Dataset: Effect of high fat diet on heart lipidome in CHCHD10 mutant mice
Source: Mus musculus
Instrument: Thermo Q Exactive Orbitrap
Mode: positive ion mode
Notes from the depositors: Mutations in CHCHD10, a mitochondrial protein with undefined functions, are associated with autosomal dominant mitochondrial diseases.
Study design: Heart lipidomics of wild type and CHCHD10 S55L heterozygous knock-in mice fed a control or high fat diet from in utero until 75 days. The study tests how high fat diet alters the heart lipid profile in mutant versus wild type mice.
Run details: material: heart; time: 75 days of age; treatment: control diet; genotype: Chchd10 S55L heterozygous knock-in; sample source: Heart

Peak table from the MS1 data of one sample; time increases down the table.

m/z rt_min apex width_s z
723.515 16.94 2.4e6 9 -
551.502 16.96 1.1e6 7 -
758.416 16.98 3.8e6 10 -
885.546 16.98 2.8e6 14 -
822.591 17.02 5.7e6 16 -
722.511 17.02 3.4e6 13 -
846.598 17.06 2.8e6 14 -
823.598 17.08 1.8e6 6 -
784.681 17.10 6.6e6 13 -
771.514 17.12 2.9e6 16 1
797.526 17.12 1.5e6 9 -
847.603 17.12 1.4e6 9 -
822.543 17.14 4.6e6 13 1
700.232 17.15 1.5e6 9 -
886.549 17.15 1.0e6 7 -
615.535 17.15 9.7e5 6 -
834.532 17.17 1.3e6 11 -
842.639 17.19 1.2e6 13 -
804.549 17.19 9.9e5 10 -
704.576 17.21 3.2e6 18 -
707.544 17.21 5.4e5 6 -
724.528 17.23 2.9e6 11 1
727.574 17.23 1.8e6 7 -
856.583 17.23 1.5e6 11 1
1089.753 17.23 1.0e6 5 -
778.476 17.25 1.4e6 8 -
820.546 17.25 1.3e6 10 1
741.455 17.27 1.4e6 9 -
838.613 17.27 9.6e5 11 -
811.526 17.27 7.3e5 8 -
814.572 17.29 2.1e6 7 1
841.642 17.29 1.7e6 8 -
710.512 17.29 1.1e6 13 -
641.303 17.29 9.6e5 7 -
830.567 17.31 5.9e6 11 1
700.571 17.31 2.8e6 10 1
641.550 17.31 3.8e5 7 -
846.542 17.33 1.7e6 7 -
698.511 17.33 1.3e6 9 -
682.560 17.33 9.0e5 9 -
